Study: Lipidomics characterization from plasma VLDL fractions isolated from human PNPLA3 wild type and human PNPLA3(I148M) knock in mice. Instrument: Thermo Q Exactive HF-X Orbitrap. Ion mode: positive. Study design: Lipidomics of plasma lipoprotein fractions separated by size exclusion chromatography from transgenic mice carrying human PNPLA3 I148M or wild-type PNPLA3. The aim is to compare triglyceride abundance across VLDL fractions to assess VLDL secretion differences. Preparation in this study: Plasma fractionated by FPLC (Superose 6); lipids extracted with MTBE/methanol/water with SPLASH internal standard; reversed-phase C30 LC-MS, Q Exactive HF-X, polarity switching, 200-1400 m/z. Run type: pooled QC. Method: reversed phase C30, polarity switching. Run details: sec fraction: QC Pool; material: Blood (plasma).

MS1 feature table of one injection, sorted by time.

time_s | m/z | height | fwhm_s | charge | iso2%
800 | 740.578 | 2.2e5 | 18 | - | -
800 | 211.180 | 1.8e5 | 19 | - | -
800 | 513.420 | 1.7e5 | 16 | - | -
801 | 721.587 | 5.5e5 | 8 | 1 | -
801 | 725.689 | 2.9e5 | 10 | 1 | -
801 | 213.110 | 2.2e5 | 4 | - | -
801 | 814.715 | 1.9e5 | 4 | - | -
801 | 344.176 | 1.7e5 | 7 | - | -
802 | 281.136 | 3.4e5 | 33 | - | -
802 | 760.668 | 2.8e5 | 7 | - | -
802 | 203.139 | 2.6e5 | 21 | - | -
802 | 311.182 | 2.2e5 | 8 | - | -
802 | 310.235 | 1.8e5 | 9 | - | -
803 | 213.087 | 2.1e5 | 20 | - | -
803 | 279.093 | 1.7e5 | 20 | - | -
803 | 283.213 | 1.7e5 | 16 | - | -
804 | 774.544 | 3.4e5 | 5 | 1 | -
804 | 251.150 | 3.3e5 | 20 | - | -
804 | 411.351 | 2.8e5 | 71 | - | -
804 | 265.166 | 1.8e5 | 19 | - | -
804 | 388.254 | 1.8e5 | 19 | - | -
804 | 246.243 | 1.8e5 | 16 | - | -
805 | 1139.351 | 5.9e5 | 6 | - | -
805 | 935.251 | 4.9e5 | 8 | 1 | 63
805 | 214.130 | 2.6e5 | 21 | - | -
805 | 209.154 | 2.4e5 | 71 | - | -
805 | 235.155 | 2.1e5 | 20 | - | -
805 | 961.264 | 2.1e5 | 5 | - | -
805 | 255.218 | 1.8e5 | 16 | - | -
805 | 1115.330 | 1.1e6 | 9 | 1 | 64
805 | 1125.333 | 9.4e5 | 5 | 1 | 80
805 | 1140.349 | 9.1e5 | 6 | 1 | 78
805 | 268.071 | 6.0e5 | 7 | - | -
805 | 268.570 | 5.8e5 | 7 | - | -
805 | 268.321 | 5.7e5 | 7 | - | -
805 | 237.171 | 4.8e5 | 23 | - | -
805 | 1113.336 | 4.3e5 | 7 | - | -
805 | 268.580 | 4.1e5 | 6 | - | -
805 | 268.330 | 4.0e5 | 7 | - | -
805 | 268.080 | 3.8e5 | 7 | - | -
805 | 1074.443 | 3.6e5 | 6 | - | -
805 | 268.820 | 3.6e5 | 7 | - | -
805 | 979.276 | 3.6e5 | 13 | - | -
805 | 1037.270 | 3.6e5 | 7 | 1 | -
805 | 682.541 | 3.1e5 | 8 | - | -
805 | 223.192 | 3.0e5 | 24 | - | -
805 | 223.118 | 2.6e5 | 20 | - | -
805 | 268.829 | 2.6e5 | 6 | - | -
805 | 371.101 | 2.5e5 | 7 | - | -
805 | 672.526 | 2.4e5 | 21 | - | -
806 | 1114.327 | 9.2e5 | 9 | - | -
806 | 226.174 | 5.1e5 | 21 | - | -
806 | 880.592 | 4.1e5 | 7 | 1 | -
806 | 223.070 | 3.0e5 | 13 | - | -
806 | 230.124 | 2.9e5 | 103 | - | -
806 | 963.260 | 2.1e5 | 10 | - | -
806 | 315.122 | 1.8e5 | 20 | - | -
807 | 445.120 | 2.2e5 | 5 | - | -
808 | 206.103 | 4.2e5 | 24 | - | -
808 | 213.098 | 1.9e5 | 10 | - | -
808 | 345.188 | 1.9e5 | 19 | - | -
808 | 683.544 | 1.7e5 | 3 | - | -
809 | 728.230 | 8.8e5 | 6 | - | -
809 | 729.232 | 7.6e5 | 5 | 1 | 26
809 | 255.181 | 2.2e5 | 19 | - | -
809 | 768.582 | 2.1e5 | 9 | - | -
809 | 343.154 | 2.0e5 | 10 | - | -
809 | 807.638 | 1.9e5 | 8 | - | -
809 | 212.159 | 1.9e5 | 16 | - | -
809 | 341.193 | 1.9e5 | 10 | - | -
810 | 207.160 | 2.4e5 | 20 | - | -
810 | 269.172 | 2.0e5 | 20 | - | -
810 | 962.259 | 1.8e5 | 10 | - | -
812 | 205.129 | 3.5e5 | 44 | - | -
812 | 255.106 | 2.8e5 | 12 | - | -
812 | 262.113 | 1.9e5 | 10 | - | -
813 | 726.214 | 1.0e6 | 7 | 1 | -
813 | 668.618 | 3.2e5 | 11 | 1 | -
813 | 705.639 | 2.9e5 | 12 | - | -
813 | 215.079 | 1.9e5 | 11 | - | -
813 | 244.166 | 1.7e5 | 19 | - | -
813 | 733.549 | 2.9e5 | 7 | - | -
813 | 710.561 | 2.8e5 | 7 | - | -
813 | 822.602 | 2.3e5 | 13 | - | -
813 | 760.669 | 2.0e5 | 8 | - | -
813 | 235.130 | 1.9e5 | 19 | - | -
814 | 275.124 | 2.6e5 | 12 | - | -
814 | 233.079 | 2.5e5 | 20 | - | -
814 | 364.342 | 2.4e5 | 46 | - | -
814 | 722.589 | 2.2e5 | 10 | - | -
814 | 338.108 | 1.8e5 | 10 | - | -
817 | 750.545 | 5.4e5 | 5 | - | -
817 | 209.140 | 4.8e5 | 24 | - | -
818 | 303.117 | 5.8e5 | 21 | - | -
818 | 209.101 | 5.6e5 | 63 | - | -
818 | 227.150 | 4.7e5 | 21 | - | -
818 | 377.326 | 3.8e5 | 249 | - | -
818 | 253.127 | 2.9e5 | 45 | - | -
819 | 299.183 | 6.5e5 | 15 | - | -
819 | 250.178 | 5.3e5 | 12 | - | -
821 | 489.146 | 9.2e5 | 9 | - | -
821 | 365.136 | 7.6e5 | 58 | - | -
821 | 652.147 | 5.6e5 | 7 | - | -
821 | 224.858 | 1.0e6 | 8 | - | -
821 | 401.076 | 8.6e5 | 7 | - | -
821 | 685.056 | 8.3e5 | 10 | - | -
821 | 685.075 | 8.0e5 | 6 | - | -
821 | 651.146 | 7.7e5 | 8 | - | -
821 | 380.337 | 6.8e5 | 94 | - | -
821 | 215.150 | 4.8e5 | 82 | - | -
822 | 977.353 | 8.8e5 | 6 | 1 | -
822 | 685.545 | 8.6e5 | 3 | - | -
822 | 415.127 | 8.6e5 | 6 | - | -
822 | 341.266 | 8.4e5 | 9 | - | -
822 | 328.254 | 5.4e5 | 14 | - | -
822 | 213.196 | 4.8e5 | 10 | - | -
823 | 727.246 | 9.3e5 | 6 | - | -
823 | 454.374 | 6.8e5 | 173 | - | -
824 | 976.357 | 7.5e5 | 4 | - | -
825 | 483.409 | 3.9e5 | 74 | - | -
826 | 521.505 | 5.8e5 | 38 | - | -
826 | 255.156 | 3.8e5 | 75 | - | -
826 | 253.127 | 3.1e5 | 41 | - | -
826 | 231.145 | 2.6e5 | 74 | - | -
827 | 337.104 | 8.5e5 | 60 | - | -
827 | 724.529 | 7.7e5 | 6 | - | -
827 | 213.110 | 2.6e5 | 42 | - | -
827 | 223.118 | 2.4e5 | 44 | - | -
827 | 211.180 | 2.4e5 | 17 | - | -
827 | 277.069 | 1.7e5 | 20 | - | -
827 | 377.326 | 3.6e5 | 74 | - | -
827 | 255.106 | 3.5e5 | 20 | - | -
827 | 1072.308 | 2.8e5 | 7 | - | -
827 | 219.145 | 2.1e5 | 38 | - | -
827 | 207.085 | 1.8e5 | 28 | - | -
828 | 663.454 | 9.9e5 | 77 | - | -
828 | 744.169 | 5.1e5 | 5 | - | -
828 | 206.104 | 4.4e5 | 74 | - | -
828 | 746.169 | 3.3e5 | 4 | - | -
828 | 240.145 | 1.7e5 | 70 | - | -
829 | 215.125 | 3.9e5 | 43 | - | -
829 | 257.124 | 2.6e5 | 72 | - | -
829 | 276.119 | 2.5e5 | 50 | - | -
829 | 360.180 | 2.3e5 | 70 | - | -
829 | 207.160 | 2.3e5 | 73 | - | -
829 | 1132.276 | 2.0e5 | 10 | 1 | 87
830 | 276.107 | 1.8e5 | 16 | - | -
831 | 801.720 | 2.6e5 | 14 | - | -
832 | 665.582 | 5.7e5 | 16 | - | -
832 | 233.079 | 2.6e5 | 41 | - | -
832 | 906.607 | 2.5e5 | 6 | 1 | -
832 | 820.624 | 2.0e5 | 18 | - | -
833 | 680.481 | 7.3e5 | 76 | - | -
833 | 730.685 | 3.2e5 | 14 | 1 | -
833 | 658.542 | 3.0e5 | 7 | - | -
833 | 272.155 | 2.1e5 | 38 | - | -
836 | 860.617 | 7.2e5 | 10 | 1 | 23
836 | 693.687 | 4.2e5 | 13 | - | -
836 | 323.298 | 3.1e5 | 73 | - | -
836 | 628.500 | 2.8e5 | 72 | - | -
837 | 715.668 | 5.4e5 | 14 | 1 | -
837 | 256.176 | 2.6e5 | 73 | - | -
838 | 666.586 | 2.6e5 | 19 | - | -
838 | 351.330 | 1.9e5 | 38 | - | -
840 | 208.646 | 4.0e5 | 9 | - | -
840 | 290.269 | 3.7e5 | 74 | - | -
840 | 208.652 | 2.6e5 | 10 | - | -
840 | 333.188 | 2.2e5 | 70 | - | -
840 | 208.896 | 2.1e5 | 11 | - | -
840 | 694.691 | 1.7e5 | 13 | - | -
841 | 856.583 | 1.0e6 | 10 | 1 | 17
841 | 744.591 | 8.5e5 | 14 | 1 | 16
841 | 453.398 | 1.7e5 | 14 | - | -
842 | 982.258 | 7.3e5 | 6 | 1 | 89
842 | 834.695 | 2.4e5 | 9 | - | -
843 | 819.189 | 2.7e5 | 7 | - | -
844 | 1133.319 | 6.4e5 | 7 | 1 | 67
844 | 818.190 | 3.1e5 | 8 | - | -
844 | 820.188 | 2.3e5 | 6 | - | -
844 | 209.154 | 2.1e5 | 29 | - | -
845 | 688.641 | 5.4e5 | 43 | - | -
845 | 1132.319 | 5.3e5 | 6 | - | -
845 | 319.173 | 2.1e5 | 65 | - | -
845 | 969.243 | 2.0e5 | 14 | 1 | -
846 | 267.181 | 3.0e5 | 75 | - | -
846 | 339.139 | 2.0e5 | 45 | - | -
846 | 329.193 | 1.9e5 | 44 | - | -
846 | 703.540 | 1.9e5 | 22 | - | -
846 | 659.605 | 1.9e5 | 41 | - | -
846 | 968.243 | 1.8e5 | 6 | - | -
846 | 325.198 | 1.7e5 | 39 | - | -
847 | 227.187 | 2.4e5 | 71 | - | -
847 | 726.544 | 2.3e5 | 8 | - | -
847 | 392.313 | 2.1e5 | 64 | - | -
847 | 249.171 | 1.8e5 | 43 | - | -
847 | 277.128 | 2.5e5 | 73 | - | -
847 | 756.552 | 2.3e5 | 12 | - | -
847 | 311.183 | 1.8e5 | 71 | - | -
847 | 689.644 | 1.8e5 | 32 | - | -
849 | 745.656 | 6.7e5 | 14 | 1 | -
849 | 679.575 | 6.2e5 | 38 | 1 | -
849 | 722.589 | 3.3e5 | 33 | - | -
849 | 850.556 | 3.0e5 | 10 | - | -
849 | 814.715 | 2.4e5 | 27 | 1 | -
849 | 281.122 | 2.1e5 | 45 | - | -
849 | 350.298 | 1.8e5 | 32 | - | -
849 | 266.147 | 1.7e5 | 19 | - | -
850 | 709.613 | 6.0e5 | 35 | 1 | -
850 | 774.692 | 4.4e5 | 46 | - | -
850 | 729.662 | 4.0e5 | 18 | 1 | -
850 | 790.686 | 4.0e5 | 56 | 1 | -
850 | 279.218 | 3.6e5 | 73 | - | -
850 | 744.675 | 2.2e5 | 30 | - | -
850 | 339.345 | 2.1e5 | 36 | - | -
850 | 771.576 | 1.9e5 | 10 | - | -
850 | 785.688 | 1.8e5 | 12 | - | -
850 | 226.130 | 1.7e5 | 45 | - | -
851 | 800.233 | 6.4e5 | 6 | 1 | 48
851 | 274.274 | 5.7e5 | 74 | - | -
851 | 226.180 | 4.3e5 | 74 | - | -
851 | 415.303 | 2.5e5 | 67 | - | -
851 | 288.253 | 2.2e5 | 72 | - | -
851 | 751.633 | 1.9e5 | 25 | - | -
851 | 313.198 | 1.8e5 | 39 | - | -
851 | 279.106 | 1.7e5 | 43 | - | -
852 | 798.601 | 3.6e5 | 11 | 1 | -
853 | 1000.286 | 5.3e5 | 5 | 1 | 82
853 | 332.149 | 3.1e5 | 42 | - | -
853 | 281.136 | 3.0e5 | 72 | - | -
853 | 474.390 | 2.9e5 | 41 | - | -
853 | 283.080 | 2.4e5 | 41 | - | -
854 | 250.178 | 5.2e5 | 44 | - | -
854 | 413.266 | 3.9e5 | 42 | - | -
854 | 251.150 | 3.1e5 | 73 | - | -
854 | 705.591 | 2.5e5 | 27 | 1 | -
854 | 257.161 | 1.9e5 | 44 | - | -
854 | 907.316 | 1.9e5 | 4 | - | -
854 | 908.314 | 1.8e5 | 4 | - | -
855 | 978.318 | 8.7e5 | 9 | 1 | 77
855 | 681.484 | 3.9e5 | 71 | - | -
855 | 248.135 | 1.8e5 | 70 | - | -
855 | 315.122 | 1.8e5 | 69 | - | -
855 | 906.315 | 1.7e5 | 5 | - | -
855 | 788.608 | 1.0e6 | 17 | 1 | -
855 | 783.637 | 5.5e5 | 11 | 1 | -
855 | 770.690 | 2.3e5 | 32 | - | -
855 | 254.124 | 2.2e5 | 69 | - | -
856 | 644.495 | 2.9e5 | 72 | - | -
857 | 275.124 | 2.6e5 | 45 | - | -
858 | 634.541 | 4.4e5 | 8 | 1 | -
858 | 333.300 | 3.3e5 | 48 | - | -
858 | 965.303 | 2.2e5 | 10 | - | -
858 | 297.203 | 1.7e5 | 44 | - | -
860 | 837.621 | 8.6e5 | 22 | 1 | -
861 | 702.537 | 3.4e5 | 72 | - | -
861 | 743.678 | 2.7e5 | 29 | - | -
861 | 469.393 | 1.9e5 | 71 | - | -
861 | 323.145 | 1.8e5 | 36 | - | -
861 | 748.523 | 1.8e5 | 65 | - | -
861 | 211.093 | 1.7e5 | 41 | - | -
862 | 721.586 | 6.5e5 | 35 | - | -
862 | 556.442 | 4.7e5 | 73 | - | -
862 | 786.684 | 4.2e5 | 22 | - | -
862 | 759.673 | 3.9e5 | 10 | - | -
862 | 537.395 | 3.2e5 | 8 | 1 | -
862 | 353.155 | 2.5e5 | 45 | - | -
862 | 310.235 | 2.4e5 | 73 | - | -
862 | 532.440 | 2.2e5 | 10 | - | -
862 | 237.134 | 2.1e5 | 71 | - | -
862 | 517.257 | 2.0e5 | 39 | - | -
862 | 339.177 | 1.9e5 | 70 | - | -
862 | 313.162 | 1.7e5 | 37 | - | -
862 | 268.140 | 1.7e5 | 25 | - | -
862 | 789.683 | 7.2e5 | 39 | - | -
862 | 773.688 | 7.2e5 | 74 | - | -
862 | 350.266 | 2.3e5 | 40 | - | -
862 | 1010.270 | 1.9e5 | 4 | - | -
863 | 739.572 | 3.9e5 | 31 | 1 | -
863 | 559.518 | 2.9e5 | 10 | - | -
863 | 376.319 | 2.7e5 | 71 | - | -
863 | 354.337 | 2.2e5 | 71 | - | -
863 | 437.361 | 1.7e5 | 41 | - | -
864 | 202.646 | 9.0e5 | 10 | - | -
864 | 202.652 | 6.9e5 | 10 | - | -
864 | 315.178 | 3.1e5 | 45 | - | -
864 | 747.524 | 2.6e5 | 27 | - | -
864 | 900.572 | 2.2e5 | 6 | - | -
864 | 317.157 | 2.2e5 | 14 | - | -
864 | 265.091 | 1.9e5 | 31 | - | -
864 | 384.347 | 1.7e5 | 69 | - | -
865 | 202.896 | 4.8e5 | 10 | - | -
865 | 966.313 | 3.9e5 | 6 | 1 | 68
865 | 757.623 | 3.6e5 | 8 | - | -
865 | 202.902 | 3.5e5 | 10 | - | -
865 | 424.778 | 3.1e5 | 15 | - | -
865 | 251.111 | 3.0e5 | 72 | - | -
865 | 204.117 | 1.9e5 | 71 | - | -
866 | 810.512 | 7.1e5 | 10 | 1 | -
866 | 666.659 | 5.1e5 | 74 | - | -
866 | 436.357 | 3.5e5 | 74 | - | -
866 | 964.302 | 2.7e5 | 11 | - | -
866 | 341.193 | 2.1e5 | 69 | - | -
866 | 785.689 | 1.8e5 | 8 | - | -
866 | 393.333 | 1.8e5 | 22 | - | -
866 | 244.166 | 1.7e5 | 43 | - | -
867 | 1167.257 | 1.1e6 | 7 | 1 | 97
867 | 1189.348 | 7.5e5 | 9 | 1 | 54
867 | 1188.347 | 5.7e5 | 10 | - | -
867 | 657.593 | 5.7e5 | 77 | - | -
867 | 751.518 | 5.6e5 | 67 | 1 | -
867 | 209.140 | 5.5e5 | 75 | - | -
867 | 537.536 | 4.5e5 | 14 | - | -
867 | 287.075 | 3.5e5 | 6 | 2 | -
867 | 286.825 | 3.5e5 | 7 | - | -
867 | 223.070 | 3.4e5 | 12 | - | -
867 | 1187.354 | 3.2e5 | 5 | - | -
867 | 286.575 | 3.2e5 | 6 | - | -
867 | 287.325 | 2.6e5 | 5 | - | -
867 | 286.585 | 2.6e5 | 6 | - | -
867 | 359.167 | 2.4e5 | 50 | - | -
867 | 287.085 | 2.4e5 | 5 | - | -
867 | 286.835 | 2.3e5 | 4 | - | -
867 | 297.122 | 2.3e5 | 72 | - | -
867 | 533.541 | 2.0e5 | 25 | - | -
867 | 232.154 | 2.0e5 | 51 | - | -
867 | 371.101 | 1.9e5 | 5 | - | -
867 | 225.065 | 1.7e5 | 4 | - | -
868 | 227.114 | 4.9e5 | 74 | - | -
868 | 1199.355 | 3.9e5 | 6 | - | -
868 | 293.233 | 3.2e5 | 72 | - | -
868 | 848.620 | 1.8e5 | 7 | - | -
869 | 1157.279 | 4.1e5 | 8 | - | -
869 | 303.180 | 2.7e5 | 71 | - | -
869 | 344.228 | 2.3e5 | 33 | - | -
869 | 214.217 | 4.1e5 | 74 | - | -
869 | 319.284 | 1.9e5 | 8 | - | -
869 | 703.541 | 1.9e5 | 17 | - | -
870 | 246.128 | 3.0e5 | 73 | - | -
870 | 288.922 | 1.7e5 | 11 | - | -
871 | 1021.832 | 9.2e5 | 12 | 1 | -
871 | 338.342 | 5.7e5 | 75 | - | -
871 | 981.860 | 4.8e5 | 11 | 1 | -
871 | 1010.270 | 3.7e5 | 5 | 1 | 65
871 | 213.087 | 2.4e5 | 71 | - | -
871 | 1112.967 | 1.9e5 | 13 | - | -
871 | 453.325 | 1.8e5 | 51 | - | -
871 | 455.377 | 1.7e5 | 26 | - | -
872 | 246.101 | 5.9e5 | 77 | - | -
872 | 1158.012 | 5.1e5 | 10 | 1 | 39
872 | 698.219 | 3.9e5 | 7 | 1 | 48
872 | 1009.269 | 3.5e5 | 7 | - | -
872 | 245.963 | 2.8e5 | 8 | - | -
872 | 1053.296 | 2.7e5 | 12 | 1 | 63
872 | 665.600 | 2.0e5 | 28 | - | -
872 | 246.214 | 1.9e5 | 9 | - | -
872 | 245.971 | 1.9e5 | 10 | - | -
872 | 224.859 | 1.8e5 | 7 | - | -
872 | 1009.870 | 1.7e5 | 13 | - | -
873 | 1003.841 | 5.1e5 | 11 | - | -
873 | 998.887 | 2.7e5 | 10 | 1 | -
873 | 1053.928 | 2.2e5 | 9 | 1 | -
873 | 211.093 | 1.9e5 | 27 | - | -
873 | 294.155 | 1.7e5 | 8 | - | -
874 | 1041.929 | 6.1e5 | 11 | - | -
874 | 1067.945 | 4.8e5 | 11 | - | -
874 | 809.653 | 3.2e5 | 8 | - | -
874 | 1096.972 | 3.2e5 | 8 | 1 | 61
874 | 700.607 | 2.2e5 | 71 | - | -
874 | 350.298 | 1.9e5 | 33 | - | -
875 | 1042.929 | 8.4e5 | 12 | 1 | -
875 | 1068.943 | 6.6e5 | 10 | 1 | 29
875 | 1023.837 | 3.7e5 | 10 | - | -
875 | 1113.969 | 2.0e5 | 8 | - | -
875 | 251.459 | 1.8e5 | 11 | - | -
875 | 214.050 | 1.7e5 | 67 | - | -
876 | 1007.944 | 4.4e5 | 8 | 1 | -
876 | 1051.971 | 3.7e5 | 9 | 1 | -
876 | 1004.845 | 3.7e5 | 15 | - | -
876 | 215.114 | 3.2e5 | 73 | - | -
876 | 1048.976 | 2.5e5 | 9 | - | -
876 | 1047.975 | 2.3e5 | 7 | - | -
876 | 961.891 | 2.2e5 | 5 | - | -
876 | 1021.961 | 2.0e5 | 3 | - | -
876 | 755.621 | 1.7e5 | 9 | - | -
876 | 1022.963 | 2.3e5 | 7 | 1 | -
877 | 412.778 | 3.0e5 | 10 | - | -
878 | 230.124 | 2.9e5 | 72 | - | -
878 | 797.591 | 2.8e5 | 8 | 2 | -
878 | 259.140 | 2.0e5 | 69 | - | -
879 | 745.657 | 6.3e5 | 13 | 1 | -
879 | 391.284 | 4.2e5 | 72 | - | -
879 | 684.612 | 2.1e5 | 63 | - | -
880 | 786.533 | 4.9e5 | 10 | 1 | -
880 | 876.570 | 2.5e5 | 9 | - | -
880 | 870.554 | 2.1e5 | 8 | - | -
881 | 571.462 | 3.3e5 | 73 | - | -
881 | 725.688 | 3.0e5 | 14 | - | -
881 | 814.716 | 2.2e5 | 9 | - | -
881 | 272.155 | 1.8e5 | 29 | - | -
881 | 730.663 | 1.7e5 | 10 | - | -
